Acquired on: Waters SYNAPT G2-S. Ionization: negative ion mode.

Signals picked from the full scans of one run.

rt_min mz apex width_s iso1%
9.12 473.218 4.0e2 11 -
9.12 437.221 3.7e2 19 -
9.12 265.109 3.4e2 8 -
9.14 745.396 2.5e3 6 47
9.14 429.191 8.6e2 8 -
9.14 343.191 4.6e2 5 -
9.14 731.380 4.4e2 9 -
9.14 557.008 3.6e2 19 -
9.14 435.203 3.2e2 15 -
9.15 292.132 4.5e3 4 -
9.15 451.201 1.9e3 18 23
9.15 313.111 1.4e3 5 -
9.15 473.183 4.4e2 10 31
9.18 800.445 5.8e2 6 -
9.20 271.228 1.4e3 5 -
9.20 439.179 3.8e2 3 -
9.22 956.471 2.9e2 10 -
9.23 568.363 4.9e3 4 -
9.23 508.341 2.5e3 4 -
9.23 483.238 6.8e2 3 -
9.23 429.286 5.9e2 5 -
9.23 333.171 5.1e2 4 -
9.23 452.206 4.7e2 15 -
9.25 385.202 2.9e3 3 -
9.30 339.127 2.9e3 6 24
9.30 498.931 4.7e2 11 -
9.30 255.234 3.1e2 6 -
9.32 413.234 7.3e2 4 -
9.32 293.179 4.3e2 19 -
9.32 955.447 3.8e2 11 -
9.34 432.195 3.3e2 17 -
9.37 341.143 8.2e2 12 -
9.38 429.160 1.4e3 4 -
9.38 427.181 1.0e3 8 -
9.38 425.165 1.0e3 5 -
9.38 327.255 5.1e2 9 -
9.40 118.924 5.1e2 24 -
9.42 325.133 1.9e3 3 -
9.42 355.121 9.1e2 5 -
9.42 497.253 7.4e2 5 -
9.42 419.205 7.0e2 5 -
9.42 421.229 4.4e2 5 -
9.42 803.477 4.0e2 3 -
9.42 325.186 3.9e2 15 -
9.45 355.158 4.5e3 18 26
9.45 383.190 2.2e3 12 -
9.45 413.236 6.0e2 4 -
9.45 188.986 4.6e2 15 -
9.45 285.243 2.8e2 13 -
9.47 443.304 3.8e2 11 -
9.47 180.973 3.7e2 5 -
9.47 265.158 2.9e2 14 -
9.49 351.149 2.4e3 6 25
9.49 321.206 1.3e3 7 -
9.49 381.138 9.6e2 9 -
9.49 297.244 8.1e2 4 -
9.49 481.428 4.2e2 11 -
9.49 409.239 3.7e2 11 -
9.50 431.155 5.5e2 8 -
9.50 339.202 3.1e2 15 -
9.55 355.144 2.2e3 9 -
9.55 552.249 5.2e2 14 45
9.55 248.961 5.0e2 19 -
9.55 551.049 2.9e2 33 -
9.57 483.273 7.8e2 34 -
9.57 204.981 3.4e2 12 -
9.57 525.036 3.0e2 34 -
9.58 285.117 1.2e3 12 -
9.58 303.159 5.2e2 7 -
9.58 187.098 4.1e2 13 -
9.58 263.134 3.5e2 6 -
9.58 491.361 3.2e2 11 -
9.58 255.235 2.8e2 11 -
9.60 407.154 4.1e3 4 36
9.60 134.894 2.6e3 4 -
9.60 136.891 1.1e3 5 -
9.60 435.207 1.1e3 5 21
9.60 283.111 1.1e3 4 -
9.60 551.250 1.0e3 15 -
9.60 529.067 6.6e2 55 -
9.60 263.059 4.4e2 11 -
9.60 337.206 3.3e2 9 -
9.62 416.253 1.1e3 4 -
9.62 114.934 2.9e2 11 -
9.63 354.146 1.1e3 5 -
9.63 379.270 4.5e2 21 -
9.65 327.127 1.3e3 19 37
9.65 269.046 5.6e2 16 -
9.65 271.064 2.8e2 9 -
9.69 413.270 2.5e3 4 -
9.69 339.149 1.3e3 5 -
9.69 369.175 8.0e2 11 -
9.69 369.140 5.9e2 8 -
9.69 429.196 5.1e2 5 -
9.69 178.051 4.2e2 23 -
9.70 357.208 2.9e3 4 -
9.70 437.221 5.4e2 13 37
9.70 457.318 4.8e2 6 -
9.70 339.199 3.1e2 14 -
9.73 405.175 8.2e2 5 28
9.73 377.274 4.8e2 20 -
9.73 281.122 3.0e2 21 -
9.73 585.369 3.0e2 11 -
9.75 395.153 3.3e2 3 -
9.77 365.163 3.8e2 7 -
9.77 267.233 3.7e2 5 -
9.77 265.155 3.2e2 10 -
9.78 437.226 5.0e2 10 -
9.78 153.019 4.8e2 23 -
9.82 384.192 1.3e3 21 -
9.83 194.906 9.0e2 71 -
9.83 541.031 3.9e2 6 -
9.83 301.158 3.3e2 21 -
9.83 382.176 2.9e2 16 -
9.87 383.190 4.0e3 21 -
9.87 431.193 1.3e3 12 42
9.89 433.237 9.4e2 73 -
9.89 485.349 5.8e2 6 -
9.89 385.193 3.4e2 12 -
9.89 381.195 2.9e2 7 -
9.91 483.275 8.1e2 14 -
9.91 595.294 4.1e2 21 -
9.91 402.155 3.8e2 8 -
9.91 129.976 3.1e2 9 -
9.93 377.271 4.6e2 4 -
9.95 657.343 2.0e3 10 48
9.95 641.372 3.0e2 9 -
9.95 457.096 2.8e2 10 -
9.97 385.163 1.2e3 8 22
9.97 299.260 6.3e2 7 -
9.97 311.169 6.0e2 4 -
9.98 353.165 4.4e3 5 23
9.98 383.154 2.5e3 6 -
9.98 695.325 1.9e3 6 51
9.98 117.928 7.9e2 59 -
9.98 309.102 7.6e2 26 18
9.98 248.105 6.0e2 7 -
9.98 251.131 5.1e2 6 -
9.98 205.087 4.1e2 7 -
9.98 233.083 3.0e2 6 -
10.00 193.087 3.7e2 17 -
10.00 245.012 3.3e2 12 -
10.02 393.175 6.6e2 4 -
10.02 499.366 5.5e2 4 -
10.03 379.180 3.6e3 4 26
10.03 409.169 2.3e3 4 -
10.03 134.894 2.1e3 92 -
10.03 349.236 1.8e3 4 -
10.07 200.859 1.4e3 50 -
10.10 407.190 2.4e3 4 20
10.11 433.190 6.5e2 8 -
10.11 367.159 6.3e2 12 28
10.13 100.933 1.2e3 207 -
10.13 118.924 6.6e2 30 -
10.13 149.994 3.9e2 29 -
10.13 311.167 2.8e2 8 -
10.18 327.127 7.3e2 17 -
10.18 367.180 4.3e2 5 -
10.18 256.846 4.0e2 25 -
10.20 381.197 3.0e2 6 -
10.22 216.854 1.6e3 52 -
10.22 545.318 4.7e2 19 -
10.22 495.316 4.2e2 11 -
10.22 253.051 3.5e2 15 -
10.23 238.836 6.9e2 19 28
10.23 354.144 4.2e2 16 -
10.23 437.219 3.2e2 10 -
10.23 529.062 2.9e2 8 -
10.25 135.894 2.8e2 33 -
10.30 685.373 8.1e2 8 38
10.30 306.824 3.1e2 22 -
10.30 539.051 2.9e2 30 -
10.31 244.976 3.8e2 38 -
10.31 379.161 3.4e2 8 -
10.33 199.851 5.3e2 16 -
10.35 283.138 8.6e2 13 -
10.35 395.190 8.1e2 6 28
10.35 222.841 4.8e2 28 -
10.35 295.137 4.4e2 16 -
10.37 669.461 8.3e2 6 -
10.37 217.854 5.3e2 26 -
10.37 595.293 3.4e2 7 -
10.37 334.139 3.0e2 12 -
10.38 421.040 3.4e2 10 -
10.38 306.826 2.8e2 11 -
10.40 201.858 3.4e2 29 -
10.42 333.136 1.7e3 11 -
10.42 365.074 8.1e2 12 32
10.42 405.067 5.6e2 10 -
10.42 433.061 3.2e2 14 -
10.43 136.891 7.2e2 59 -
10.43 323.107 3.4e2 12 -
10.43 395.194 3.2e2 8 -
10.46 144.923 1.1e3 89 -
10.46 307.159 3.5e2 15 -
10.46 350.126 3.3e2 13 -
10.50 836.584 1.5e3 27 -
10.53 282.991 3.0e2 28 -
10.57 837.586 7.3e2 22 -
10.57 337.208 3.0e2 3 -
10.58 354.144 4.2e2 21 -
10.58 369.177 3.9e2 13 -
10.62 296.950 3.0e2 9 -
10.65 309.153 9.2e2 21 -
10.65 381.115 3.1e2 18 -
10.68 381.195 2.8e3 4 26
10.68 283.264 2.4e3 4 20
10.68 411.186 1.1e3 4 -
10.68 397.079 7.9e2 17 -
10.68 331.188 4.5e2 6 -
10.68 438.956 4.3e2 15 -
10.70 409.311 3.3e3 4 31
10.70 409.205 1.8e3 4 41
10.70 453.397 6.0e2 5 -
10.71 365.141 1.1e3 16 32
10.71 465.066 3.3e2 14 -
10.71 128.929 3.2e2 15 -
10.73 437.073 3.3e2 16 -
10.75 599.322 4.6e2 26 -
10.75 187.098 4.3e2 16 -
10.75 776.563 3.2e2 44 -
10.77 377.161 6.9e2 11 -
10.77 145.923 2.9e2 31 -
10.83 369.174 4.3e2 19 -
10.85 476.280 6.1e2 38 -
10.85 238.836 3.9e2 30 -
10.88 383.317 6.8e2 3 -
10.90 321.174 2.3e3 16 22
10.90 421.188 6.9e2 11 -
10.91 222.840 3.5e2 38 -
10.91 453.128 2.9e2 10 -
10.93 386.237 4.6e2 17 -
10.98 339.198 3.7e2 12 -
11.01 438.957 5.6e2 23 -
11.01 128.928 4.4e2 11 -
11.01 505.190 3.5e2 10 -
11.03 282.992 4.4e2 16 -
11.03 367.359 3.3e2 7 -
11.03 561.145 2.8e2 11 -
11.05 489.215 1.2e3 12 24
11.05 467.284 1.0e3 8 28
11.05 479.186 3.9e2 6 -
11.05 465.215 3.3e2 9 -
11.06 521.153 7.4e2 9 35
11.06 380.160 6.8e2 22 -
11.06 447.144 3.8e2 12 -
11.08 323.190 1.7e3 11 -
11.08 323.169 7.5e2 23 -
11.08 314.168 6.4e2 16 -
11.08 424.229 3.3e2 11 -
11.10 357.162 2.9e2 17 -
11.11 379.157 3.4e3 19 -
11.11 361.167 1.5e3 10 21
11.11 369.129 6.9e2 14 -
11.11 393.105 6.3e2 10 -
11.11 397.204 4.3e2 4 -
11.11 461.092 2.8e2 11 -
11.13 441.253 2.9e3 10 25
11.13 411.095 1.3e3 18 -
11.13 451.087 6.1e2 19 -
11.13 433.100 5.0e2 10 -
11.13 645.328 4.8e2 12 -
11.13 479.083 4.2e2 16 46
11.13 627.338 4.1e2 9 -
11.13 377.141 3.4e2 11 -
11.13 531.106 3.2e2 14 -
11.13 378.158 3.0e2 7 -
11.13 351.140 3.0e2 8 -
11.15 183.012 1.4e3 14 11
11.15 395.131 7.2e2 18 -
11.15 314.173 5.8e2 10 -
11.15 173.997 3.9e2 31 -
11.15 200.995 3.3e2 18 -
11.17 412.096 6.4e2 8 -
11.17 396.147 5.1e2 16 -
11.17 193.085 3.6e2 10 -
11.19 485.280 2.3e3 8 27
11.19 529.307 1.4e3 7 -
11.19 467.064 3.6e2 7 -
11.23 573.334 5.7e2 8 -
11.25 530.311 3.3e2 13 -
11.28 367.217 9.9e2 13 30
11.30 244.975 3.4e2 12 -
11.30 271.065 3.0e2 4 -
11.38 238.835 2.9e2 24 -
11.45 401.001 3.7e2 19 -
11.45 529.069 3.1e2 11 -
11.46 411.242 7.5e2 8 31
11.46 168.989 4.1e2 11 -
11.48 409.146 4.7e2 19 -
11.50 307.195 1.6e3 16 -
11.50 397.333 1.2e3 4 -
11.50 497.255 4.4e2 4 -
11.50 667.514 3.7e2 8 -
11.53 327.191 1.2e3 17 -
11.53 405.193 4.0e2 11 -
11.56 383.144 4.5e2 16 -
11.56 337.183 3.2e2 23 -
11.58 425.110 6.0e2 19 41
11.61 411.220 1.3e3 4 37
11.61 362.237 5.2e2 20 -
11.61 244.976 3.5e2 23 -
11.61 410.161 3.2e2 9 -
11.63 393.172 2.0e3 21 29
11.63 455.269 3.6e2 11 -
11.65 209.079 3.1e2 40 -
11.65 465.102 2.9e2 12 -
11.66 264.933 3.2e2 15 -
11.68 316.949 3.4e2 8 -
11.68 337.039 3.4e2 6 -
11.71 541.033 3.1e2 8 -
11.74 253.051 3.3e2 21 -
11.76 381.232 3.9e3 12 17
11.78 117.928 3.4e2 28 -
11.78 267.143 2.8e2 13 -
11.79 149.995 3.1e2 11 -
11.81 369.178 3.5e2 12 -
11.81 388.254 3.4e2 11 -
11.83 411.348 3.3e2 7 -
11.83 238.932 3.0e2 21 -
11.85 322.213 2.8e2 5 -
11.86 327.184 7.4e2 3 -
11.86 349.206 5.8e2 13 -
11.90 271.064 3.7e2 15 -
11.93 351.222 6.1e2 11 -
11.93 332.923 3.3e2 23 -
11.94 425.259 1.7e3 12 25
11.94 283.265 3.8e2 4 -
11.98 321.211 2.6e3 13 24
11.98 481.301 6.3e2 5 -
11.98 333.006 3.3e2 9 -
11.99 391.226 7.1e2 25 -
12.01 214.967 2.9e2 15 -
12.03 117.928 3.4e2 7 -
12.03 353.164 2.9e2 39 -
12.05 411.348 3.4e2 4 -
12.06 341.197 5.8e2 14 -
12.11 312.172 3.6e2 11 -
12.11 357.160 3.0e2 17 -
12.13 407.188 8.8e2 20 26
12.14 320.036 4.8e2 24 -
12.16 469.284 6.8e2 16 24
12.16 341.143 6.5e2 32 -
12.16 599.322 3.3e2 11 -
12.16 215.001 2.9e2 28 -
12.19 353.142 1.1e3 65 35
12.19 391.229 5.6e2 4 -
12.19 255.233 3.1e2 23 -
12.21 341.200 9.0e2 15 -
12.23 513.312 3.9e2 13 -
12.23 382.178 3.8e2 42 -
12.25 395.248 4.4e2 10 -
12.25 294.183 3.7e2 41 -
12.29 391.226 5.8e2 26 -
12.29 555.285 3.8e2 14 -
12.29 208.495 3.0e2 19 -
12.33 454.955 4.9e2 10 -
12.34 381.230 3.5e2 18 -
12.36 341.197 5.3e2 14 -
12.36 316.948 4.5e2 55 -
12.39 335.227 3.6e2 36 -
12.41 424.987 3.3e2 15 -
12.41 481.302 3.1e2 8 -
12.45 365.237 6.7e2 9 -
12.45 369.175 4.5e2 5 -
12.45 215.000 4.3e2 9 -
12.45 481.299 3.0e2 14 -
12.47 320.037 4.7e2 15 -
12.47 320.937 2.9e2 16 -
12.51 640.629 3.4e2 9 -
12.51 383.081 3.1e2 15 -
12.53 157.012 4.2e2 6 -
12.53 201.992 2.9e2 7 -
12.54 297.153 3.8e2 14 -
12.54 322.044 3.4e2 10 -
12.54 357.160 2.9e2 14 -
12.56 214.971 6.2e2 15 -
12.59 218.986 3.5e2 6 -
12.59 268.040 3.2e2 10 -
12.63 507.273 6.9e2 10 23
12.67 206.480 4.0e2 8 -
12.67 270.931 3.6e2 6 -
12.69 135.970 6.8e2 22 -
12.69 525.292 4.7e2 3 -
12.71 425.364 1.3e3 5 -
12.71 233.977 3.5e2 8 -
12.73 441.252 3.0e2 19 -
12.74 357.165 3.1e2 11 -
12.74 233.973 3.0e2 22 -
12.81 369.177 3.7e2 12 -
12.84 397.226 4.7e2 22 -
12.86 320.036 8.0e2 19 -
12.86 160.017 5.6e2 6 -
12.86 367.159 4.1e2 8 -
12.87 695.547 4.5e2 17 -
12.87 209.079 3.8e2 56 -
12.89 214.973 3.2e2 6 -
12.91 409.262 4.7e2 13 -
12.93 439.253 6.4e2 5 -
12.93 440.259 3.5e2 5 -
